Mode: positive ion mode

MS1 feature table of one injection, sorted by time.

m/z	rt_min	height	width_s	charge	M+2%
747.475	17.12	6.7e1	5	-	-
546.455	17.12	4.0e1	8	-	-
535.454	17.12	3.9e1	4	-	-
523.466	17.12	3.5e1	9	-	-
561.469	17.12	3.2e1	5	-	-
748.679	17.12	3.1e1	5	-	-
547.444	17.12	2.5e1	7	-	-
103.958	17.12	1.7e1	10	-	-
315.160	17.12	1.6e1	4	-	-
605.875	17.12	1.4e1	5	-	-
466.413	17.12	1.4e1	4	-	-
579.518	17.12	6.2e1	8	-	-
583.550	17.12	4.4e1	5	-	-
728.637	17.12	3.7e1	7	-	-
682.567	17.12	3.7e1	3	-	-
768.659	17.12	2.6e1	7	-	-
492.420	17.12	2.1e1	6	-	-
860.553	17.12	2.1e1	3	-	-
516.409	17.12	1.8e1	5	-	-
616.523	17.13	7.6e1	6	-	-
536.481	17.13	7.1e1	10	-	-
692.636	17.13	6.5e1	9	-	-
430.882	17.13	5.0e1	6	-	-
659.578	17.13	4.5e1	5	-	-
655.535	17.13	4.3e1	5	-	-
673.589	17.13	3.6e1	9	-	-
794.644	17.13	1.5e1	3	-	-
624.579	17.14	8.2e1	8	-	-
607.551	17.14	7.1e1	9	-	-
510.463	17.14	4.7e1	13	1	-
691.613	17.14	4.2e1	3	-	-
671.567	17.14	4.0e1	6	-	-
627.510	17.14	3.7e1	15	-	-
506.429	17.14	3.4e1	6	-	-
509.444	17.14	2.7e1	6	-	-
505.425	17.14	1.8e1	4	-	-
678.619	17.15	6.3e1	6	1	-
716.640	17.15	4.8e1	6	-	-
236.974	17.15	1.9e1	9	-	-
743.645	17.15	1.6e1	7	-	-
684.147	17.16	6.4e1	6	-	-
692.656	17.16	5.0e1	4	-	-
534.467	17.16	4.7e1	9	-	-
705.627	17.16	4.2e1	6	-	-
572.469	17.16	3.5e1	6	-	-
498.464	17.16	3.0e1	7	-	-
859.520	17.16	2.7e1	5	-	-
676.610	17.17	8.3e1	15	-	-
674.601	17.17	7.7e1	8	-	-
576.510	17.17	7.2e1	5	-	-
420.298	17.17	7.0e1	6	-	-
554.514	17.17	6.7e1	7	-	-
658.574	17.17	6.1e1	10	-	-
588.488	17.17	5.8e1	3	-	-
615.505	17.17	5.0e1	19	-	-
545.441	17.17	2.5e1	3	-	-
503.377	17.17	1.9e1	6	-	-
470.437	17.17	1.5e1	5	-	-
644.556	17.17	7.3e1	10	-	-
619.543	17.17	7.0e1	18	-	-
597.564	17.17	6.1e1	2	-	-
524.475	17.17	6.0e1	13	-	-
643.533	17.17	5.1e1	12	-	-
707.632	17.17	4.0e1	4	-	-
586.495	17.17	3.6e1	4	-	-
859.544	17.17	3.2e1	4	-	-
703.623	17.17	3.1e1	3	-	-
630.552	17.18	8.0e1	7	-	-
548.470	17.18	5.8e1	5	-	-
696.572	17.18	3.7e1	6	-	-
569.818	17.18	2.0e1	5	-	-
562.485	17.19	6.7e1	15	-	-
158.964	17.19	6.3e1	12	-	-
430.889	17.19	5.3e1	4	-	-
659.560	17.19	4.5e1	5	-	-
401.910	17.19	2.8e1	12	-	-
541.511	17.19	2.6e1	9	-	-
197.973	17.19	2.2e1	6	-	-
498.862	17.19	2.2e1	5	-	-
660.590	17.20	8.1e1	4	-	-
548.479	17.20	7.0e1	13	-	-
577.497	17.20	6.7e1	10	-	-
589.507	17.20	5.3e1	9	-	-
569.524	17.20	4.0e1	4	-	-
687.591	17.20	3.4e1	3	-	-
566.839	17.20	2.6e1	4	-	-
578.529	17.21	8.3e1	4	-	-
706.640	17.21	6.6e1	5	-	-
649.578	17.21	6.6e1	15	-	-
702.622	17.21	6.3e1	4	-	-
704.629	17.21	6.2e1	12	-	-
182.189	17.21	3.4e1	6	-	-
585.454	17.21	2.8e1	6	-	-
617.524	17.22	6.4e1	11	-	-
562.500	17.22	6.3e1	4	-	-
716.625	17.22	5.1e1	7	-	-
512.475	17.22	4.7e1	5	-	-
546.466	17.22	4.4e1	7	-	-
730.640	17.22	4.1e1	11	-	-
362.907	17.22	4.1e1	4	-	-
